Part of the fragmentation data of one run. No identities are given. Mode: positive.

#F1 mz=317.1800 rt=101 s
peak_list = {317.178: 100, 295.882: 2, 294.869: 5, 293.866: 4, 273.156: 2, 267.887: 11, 199.184: 3, 174.113: 18, 173.103: 11, 172.097: 33, 159.115: 3, 156.104: 2, 150.064: 2, 138.093: 4, 136.077: 4, 102.093: 4, 94.066: 2, 86.098: 9}

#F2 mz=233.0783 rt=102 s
peak_list = {233.082: 100, 229.998: 5, 229.929: 6, 228.965: 23, 222.948: 9, 211.987: 11, 210.950: 55, 208.934: 5, 207.057: 29, 206.980: 12, 204.936: 12, 204.917: 6, 194.945: 9, 193.931: 9, 193.134: 21, 181.041: 6, 176.940: 27, 175.077: 20, 174.129: 7, 165.999: 6, 163.029: 12, 158.929: 9, 136.009: 10, 131.976: 10, 117.999: 32, 113.965: 42, 113.957: 8, 105.071: 6, 102.971: 6, 99.988: 40, 88.023: 23, 84.961: 59}

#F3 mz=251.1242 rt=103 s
peak_list = {246.929: 48, 234.115: 8, 229.930: 7, 229.079: 6, 228.914: 100, 224.903: 6, 218.933: 41, 208.986: 19, 207.985: 10, 206.983: 7, 201.922: 5, 200.922: 73, 197.117: 33, 195.035: 5, 193.088: 7, 192.106: 4, 191.072: 5, 190.935: 7, 184.962: 6, 182.910: 7, 177.132: 4, 141.056: 7, 136.064: 5, 133.972: 5, 122.098: 19, 117.998: 5, 117.056: 8, 108.082: 4, 105.071: 26, 104.108: 37, 99.988: 8, 84.961: 21}

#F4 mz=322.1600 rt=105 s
peak_list = {322.163: 100, 267.730: 4, 258.889: 4, 236.002: 4, 224.940: 4, 185.080: 5, 163.950: 4, 138.093: 4, 120.082: 20, 109.066: 3, 105.035: 3, 94.040: 3, 80.948: 3}

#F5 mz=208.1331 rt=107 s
peak_list = {208.136: 77, 203.938: 70, 198.925: 4, 192.104: 18, 191.145: 4, 191.073: 16, 186.968: 28, 185.989: 5, 185.972: 11, 185.930: 22, 184.969: 100, 177.055: 22, 176.982: 4, 174.987: 19, 167.979: 4, 163.077: 12, 153.057: 5, 151.077: 4, 151.041: 12, 150.067: 21, 149.098: 5, 149.060: 93, 148.076: 4, 145.030: 5, 143.999: 26, 135.082: 5, 125.988: 10, 123.082: 4, 121.066: 13, 118.051: 4, 107.051: 10, 102.972: 11, 93.071: 4, 87.045: 5, 86.061: 6, 84.960: 58}

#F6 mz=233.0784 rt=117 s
peak_list = {233.078: 100, 228.965: 39, 227.943: 6, 224.901: 8, 222.946: 9, 211.928: 8, 210.951: 66, 207.058: 27, 206.981: 13, 204.937: 24, 204.916: 5, 193.932: 12, 193.133: 13, 186.924: 6, 184.933: 8, 179.108: 6, 176.941: 31, 175.078: 26, 173.098: 9, 163.030: 10, 158.929: 7, 139.984: 6, 131.976: 9, 117.999: 34, 113.965: 24, 102.971: 8, 99.987: 52, 88.023: 12, 86.097: 57, 84.961: 85}

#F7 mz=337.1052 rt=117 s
peak_list = {337.104: 100, 315.889: 2, 302.970: 1, 299.063: 2, 296.153: 2, 278.901: 1, 178.094: 1, 80.949: 1}

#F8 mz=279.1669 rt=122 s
peak_list = {274.923: 9, 273.925: 3, 263.129: 3, 263.094: 3, 257.971: 4, 257.089: 4, 256.912: 21, 256.885: 5, 255.912: 3, 251.121: 3, 246.928: 4, 235.087: 3, 233.169: 3, 233.109: 3, 228.913: 17, 219.060: 15, 218.932: 12, 200.919: 21, 187.076: 2, 150.029: 9, 149.023: 100, 132.103: 3, 124.932: 2, 121.085: 5, 120.081: 82, 118.067: 37, 116.967: 2, 109.066: 3, 95.087: 3, 95.050: 2, 93.071: 4, 87.045: 2, 86.098: 25, 85.030: 3, 84.961: 14, 80.949: 5}

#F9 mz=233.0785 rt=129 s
peak_list = {233.082: 100, 228.962: 48, 224.901: 7, 214.146: 8, 211.987: 7, 211.943: 23, 210.950: 69, 209.955: 6, 207.057: 24, 206.982: 27, 204.935: 20, 199.098: 9, 193.932: 20, 193.134: 37, 188.971: 11, 179.109: 25, 176.940: 11, 175.077: 8, 173.097: 20, 163.029: 10, 158.928: 14, 136.039: 5, 136.009: 5, 120.046: 6, 117.999: 47, 113.964: 17, 105.035: 6, 102.971: 7, 99.988: 38, 88.023: 22, 84.960: 56, 81.071: 6}

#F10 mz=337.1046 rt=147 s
peak_list = {337.104: 100, 315.892: 2, 311.970: 1, 296.155: 6, 292.908: 1, 213.117: 1, 177.056: 2, 149.071: 9, 120.082: 5, 100.077: 1, 95.087: 1, 92.914: 1}

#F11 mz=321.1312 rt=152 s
peak_list = {321.131: 100, 305.141: 1, 299.067: 6, 258.891: 2, 217.124: 1, 173.013: 1, 145.102: 1, 99.046: 1, 95.087: 1}

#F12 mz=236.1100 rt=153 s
peak_list = {236.108: 6, 231.935: 10, 219.936: 4, 219.104: 5, 219.068: 3, 213.922: 100, 212.967: 3, 212.948: 3, 207.055: 4, 203.941: 18, 201.926: 17, 201.131: 3, 194.946: 4, 191.110: 5, 191.024: 4, 183.912: 22, 179.109: 6, 177.129: 4, 177.092: 4, 177.058: 13, 175.150: 4, 172.943: 3, 169.935: 6, 160.070: 4, 159.065: 47, 157.102: 4, 149.061: 5, 133.102: 5, 131.086: 3, 121.102: 11, 109.066: 5, 97.066: 4, 90.978: 4, 87.045: 13, 84.961: 17, 81.071: 6}

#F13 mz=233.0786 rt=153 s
peak_list = {233.082: 100, 229.997: 9, 228.965: 37, 217.126: 7, 215.147: 6, 211.986: 6, 210.951: 77, 208.958: 9, 207.057: 25, 206.981: 11, 204.935: 8, 193.931: 12, 193.134: 34, 191.127: 6, 189.045: 9, 188.970: 7, 176.939: 7, 175.114: 8, 175.077: 7, 173.098: 7, 163.029: 8, 158.929: 7, 136.010: 6, 131.976: 9, 119.087: 6, 119.003: 6, 117.998: 37, 113.965: 20, 102.971: 10, 99.988: 46, 95.087: 9, 95.009: 5, 93.071: 6, 88.023: 10, 84.960: 54, 81.072: 6}

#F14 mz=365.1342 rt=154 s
peak_list = {149.024: 57, 120.082: 78, 90.978: 100, 89.061: 50}

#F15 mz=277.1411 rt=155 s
peak_list = {272.926: 10, 254.910: 18, 251.083: 3, 236.942: 5, 235.173: 16, 233.118: 3, 233.072: 5, 231.936: 5, 221.119: 5, 219.060: 11, 213.922: 33, 191.107: 3, 183.914: 4, 179.108: 3, 163.043: 3, 161.098: 10, 155.071: 5, 149.023: 100, 133.066: 3, 109.102: 3, 105.056: 5, 87.045: 27, 85.029: 3, 84.961: 5, 80.949: 16, 80.945: 2}

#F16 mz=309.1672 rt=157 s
peak_list = {291.161: 41, 286.932: 51, 265.183: 17, 251.130: 14, 175.078: 100, 151.077: 15, 147.082: 20, 145.103: 12, 137.047: 14, 121.066: 11, 109.066: 12, 97.103: 13, 95.087: 14, 95.051: 17, 91.055: 12, 81.912: 10, 81.115: 10}

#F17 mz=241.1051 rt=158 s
peak_list = {241.105: 61, 219.955: 2, 218.961: 3, 217.959: 20, 195.946: 2, 194.943: 31, 123.081: 5, 115.077: 2, 113.965: 2, 107.086: 2, 106.038: 2, 105.034: 100, 95.087: 3, 95.050: 3, 93.071: 5, 81.071: 5}

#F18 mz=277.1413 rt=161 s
peak_list = {272.925: 18, 261.116: 4, 259.134: 4, 254.910: 21, 236.941: 9, 235.172: 7, 233.073: 3, 231.935: 11, 230.959: 4, 221.119: 4, 219.061: 15, 213.923: 34, 201.925: 3, 196.021: 3, 183.914: 4, 180.974: 3, 161.098: 5, 159.083: 3, 149.023: 100, 117.998: 3, 109.102: 3, 109.066: 3, 87.045: 4, 86.098: 4, 84.961: 4, 80.949: 19}

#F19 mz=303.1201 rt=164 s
peak_list = {253.884: 17, 226.895: 26, 219.139: 15, 129.143: 13, 113.061: 24, 111.118: 100, 90.978: 24, 84.961: 27}

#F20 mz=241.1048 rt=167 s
peak_list = {241.104: 100, 223.135: 1, 219.959: 1, 218.963: 2, 217.960: 9, 200.203: 1, 195.945: 2, 194.943: 10, 186.071: 3, 168.057: 18, 127.038: 3, 121.102: 1, 107.086: 2, 106.038: 3, 105.071: 1, 105.034: 46, 97.066: 1, 95.087: 2, 95.050: 1, 84.961: 1, 81.071: 2}

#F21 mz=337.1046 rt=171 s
peak_list = {337.105: 100, 318.396: 2, 315.890: 1, 296.155: 6, 279.102: 2, 240.287: 1, 234.829: 1, 232.931: 2, 181.114: 1, 171.082: 1, 149.073: 13, 95.087: 2, 83.087: 2}

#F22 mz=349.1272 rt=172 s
peak_list = {349.127: 100, 309.208: 1, 281.905: 1, 199.048: 1, 173.068: 14, 96.082: 1, 90.978: 3}

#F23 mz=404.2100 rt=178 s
peak_list = {387.238: 5, 221.139: 3, 220.133: 31, 186.085: 9, 185.078: 100, 169.037: 2, 140.070: 2, 136.077: 7, 120.081: 32}

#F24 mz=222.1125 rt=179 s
peak_list = {222.116: 100, 205.125: 4, 200.976: 46, 199.996: 29, 194.995: 7, 182.964: 2, 179.129: 7, 178.125: 46, 177.959: 30, 176.983: 25, 174.996: 7, 165.093: 5, 165.055: 13, 163.114: 2, 163.075: 8, 163.041: 16, 159.972: 27, 156.983: 13, 155.977: 46, 153.982: 2, 153.961: 7, 149.025: 4, 141.961: 22, 141.949: 3, 137.966: 8, 135.046: 10, 131.976: 8, 121.066: 4, 120.054: 4, 119.051: 43, 113.965: 18, 109.066: 2, 107.087: 3, 93.071: 8, 91.056: 13, 89.061: 2}

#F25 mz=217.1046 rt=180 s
peak_list = {217.108: 100, 212.956: 4, 203.146: 3, 201.167: 1, 200.131: 1, 199.153: 1, 199.136: 1, 198.153: 5, 195.946: 4, 194.946: 27, 193.951: 2, 190.967: 1, 184.959: 1, 177.093: 1, 177.009: 1, 176.936: 2, 173.083: 1, 172.954: 6, 172.135: 2, 166.947: 1, 161.098: 1, 159.118: 1, 158.031: 1, 157.029: 4, 155.072: 2, 152.144: 1, 145.103: 1, 135.119: 1, 121.103: 1, 119.087: 1, 111.045: 1, 109.102: 1, 107.087: 1, 84.961: 1, 81.071: 1, 80.949: 1}

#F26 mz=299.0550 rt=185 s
peak_list = {299.055: 100, 283.179: 18, 272.067: 20, 271.060: 88, 255.069: 4, 243.786: 3, 243.065: 26, 227.072: 5, 223.027: 6, 212.049: 4, 205.125: 4, 177.021: 4, 145.030: 5, 138.030: 3, 137.097: 3, 133.088: 13, 133.066: 3, 109.102: 5, 105.071: 3, 95.087: 3, 89.061: 22, 87.045: 5, 85.066: 4, 81.071: 4}

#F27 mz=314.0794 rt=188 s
peak_list = {247.109: 8, 246.111: 10, 245.108: 21, 239.036: 2, 238.035: 5, 230.084: 4, 221.025: 2, 220.023: 13, 177.057: 17, 173.061: 4, 159.013: 13, 158.084: 13, 158.010: 62, 157.989: 3, 157.081: 27, 157.017: 11, 156.079: 100, 156.014: 12, 155.071: 6, 154.064: 4, 149.062: 18, 145.031: 4, 127.052: 3, 121.067: 4, 110.062: 3, 109.050: 13, 108.046: 42, 105.035: 3, 93.054: 2, 92.051: 13}

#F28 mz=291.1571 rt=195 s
peak_list = {275.165: 75, 275.135: 58, 273.149: 96, 269.060: 74, 267.885: 82, 247.089: 91, 245.156: 69, 237.115: 61, 229.161: 87, 228.917: 100, 200.920: 57, 173.134: 50, 149.098: 67, 129.092: 55, 121.102: 92, 119.087: 56, 109.103: 63, 109.066: 53, 107.050: 90, 105.071: 63, 101.061: 66, 99.045: 55, 95.087: 85, 84.961: 88, 83.087: 51, 81.071: 86}

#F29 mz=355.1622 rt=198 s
peak_list = {355.162: 100, 338.309: 6, 335.773: 6, 331.920: 8, 326.912: 5, 309.906: 7, 308.906: 28, 293.096: 7, 286.015: 9, 285.014: 26, 268.982: 6, 220.938: 20, 151.041: 5, 136.063: 9, 133.087: 7, 107.087: 6, 91.058: 48, 90.978: 35, 89.060: 5}

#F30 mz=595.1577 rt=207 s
peak_list = {495.591: 3, 460.789: 3, 375.083: 3, 357.068: 18, 356.070: 18, 355.076: 12, 310.076: 17, 309.073: 100, 300.066: 5, 299.061: 26, 287.058: 8, 287.013: 10, 286.013: 9, 285.010: 20, 268.982: 3, 239.098: 9, 225.046: 3, 223.065: 4, 167.057: 3, 147.045: 4, 140.069: 9, 135.977: 2, 129.104: 3, 93.055: 3, 91.058: 34, 84.082: 2}

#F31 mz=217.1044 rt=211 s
peak_list = {217.104: 100, 212.956: 3, 203.146: 3, 201.130: 1, 200.131: 3, 195.970: 1, 195.946: 2, 194.943: 19, 190.967: 1, 190.954: 1, 184.959: 1, 176.974: 1, 173.134: 1, 173.082: 1, 172.954: 8, 172.133: 4, 159.118: 1, 157.028: 4, 155.072: 3, 154.943: 1, 149.014: 1, 145.103: 1, 131.087: 1, 130.034: 1, 129.072: 1, 126.129: 1, 115.077: 2, 111.045: 1, 109.102: 1, 107.087: 1, 95.087: 1, 87.046: 4, 84.961: 1, 83.087: 1, 81.071: 1, 80.949: 2}

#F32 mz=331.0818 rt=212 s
peak_list = {331.082: 7, 308.901: 2, 287.095: 8, 287.059: 4, 286.079: 22, 285.075: 100, 239.072: 3, 207.126: 4, 193.053: 22, 191.036: 4, 163.041: 5, 149.060: 19, 135.046: 6, 124.089: 5, 121.029: 23}

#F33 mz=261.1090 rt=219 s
peak_list = {256.944: 60, 256.886: 18, 238.932: 48, 237.910: 34, 231.054: 16, 221.165: 17, 221.119: 19, 205.125: 16, 173.135: 18, 149.025: 87, 133.103: 14, 121.102: 19, 120.083: 84, 105.071: 19, 90.977: 100, 86.061: 30, 84.961: 79, 81.071: 16}

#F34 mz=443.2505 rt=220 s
peak_list = {368.219: 5, 359.035: 40, 311.200: 20, 271.107: 4, 255.180: 5, 254.175: 49, 229.096: 4, 226.182: 5, 208.173: 23, 190.082: 57, 179.125: 3, 167.057: 8, 151.041: 5, 145.064: 6, 140.069: 4, 133.063: 50, 131.087: 4, 123.082: 3, 115.050: 100, 95.087: 5, 91.059: 16, 87.057: 33, 85.030: 3, 84.082: 5, 84.045: 4, 81.071: 8, 76.041: 22}

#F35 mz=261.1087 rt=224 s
peak_list = {256.944: 5, 245.118: 23, 238.933: 13, 237.911: 12, 231.102: 100, 230.134: 24, 218.130: 28, 217.124: 5, 214.220: 51, 203.109: 17, 189.093: 5, 189.057: 4, 159.081: 4, 149.025: 16, 122.083: 12, 120.082: 20, 116.054: 4, 95.087: 4, 90.978: 16, 86.061: 6, 84.961: 21}

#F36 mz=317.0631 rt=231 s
peak_list = {272.063: 21, 271.060: 100, 271.032: 5, 271.019: 4, 200.240: 3, 179.034: 5, 121.030: 4, 118.086: 11}

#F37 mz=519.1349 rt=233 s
peak_list = {456.325: 4, 455.323: 11, 437.314: 9, 415.043: 9, 409.317: 9, 391.306: 11, 359.033: 4, 344.976: 18, 301.064: 10, 300.063: 14, 299.061: 100, 283.032: 7, 281.055: 8, 239.097: 5, 235.135: 5, 225.046: 10, 223.067: 16, 201.165: 21, 191.145: 4, 189.129: 4, 187.148: 23, 173.135: 9, 167.058: 39, 163.149: 4, 161.134: 4, 159.119: 4, 149.047: 14, 147.118: 11, 140.069: 4, 133.103: 9, 121.102: 4, 119.087: 10, 107.087: 8, 105.071: 9, 95.087: 4, 91.058: 22}

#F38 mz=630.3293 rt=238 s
peak_list = {625.339: 7, 609.330: 3, 608.319: 46, 607.315: 100, 590.312: 10, 589.304: 18, 580.335: 6, 579.321: 14, 562.321: 5, 561.309: 17, 545.325: 2, 544.313: 3, 543.296: 17, 531.304: 2, 525.300: 5, 507.284: 2, 495.286: 2, 140.068: 13, 89.061: 2}

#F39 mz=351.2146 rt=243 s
peak_list = {351.215: 100, 333.208: 3, 315.200: 2, 305.212: 2, 259.809: 2, 231.143: 2, 230.144: 39, 230.119: 3, 180.211: 2, 149.061: 2, 148.088: 3, 133.067: 1, 131.130: 2, 124.089: 8, 95.087: 2, 93.071: 2, 90.978: 4, 81.071: 2}

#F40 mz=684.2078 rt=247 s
peak_list = {431.087: 4, 430.089: 8, 429.089: 22, 419.004: 3, 373.087: 3, 361.033: 4, 360.029: 15, 359.028: 48, 358.987: 2, 356.071: 5, 355.111: 7, 355.075: 16, 354.103: 36, 353.099: 100, 353.039: 3, 343.004: 4, 303.026: 2, 300.063: 3, 299.061: 11, 286.016: 3, 285.009: 10, 240.096: 4, 239.095: 18, 226.046: 2, 225.043: 16, 223.067: 2, 221.088: 3, 203.035: 3, 167.055: 18, 149.047: 4, 91.058: 36}

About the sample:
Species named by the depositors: Homo sapiens
MS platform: Q Exactive
Preparation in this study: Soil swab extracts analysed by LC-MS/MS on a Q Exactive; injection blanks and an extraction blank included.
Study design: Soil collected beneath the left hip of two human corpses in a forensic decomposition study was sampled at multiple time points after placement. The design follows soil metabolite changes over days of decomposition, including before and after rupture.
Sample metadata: treatment: corpse decomposition; health: post rupture; setting: pine forest; material: soil beneath corpse left hip; time: 6 days since placement
Title: Soil from Forensics Body Decomposition Project
Repository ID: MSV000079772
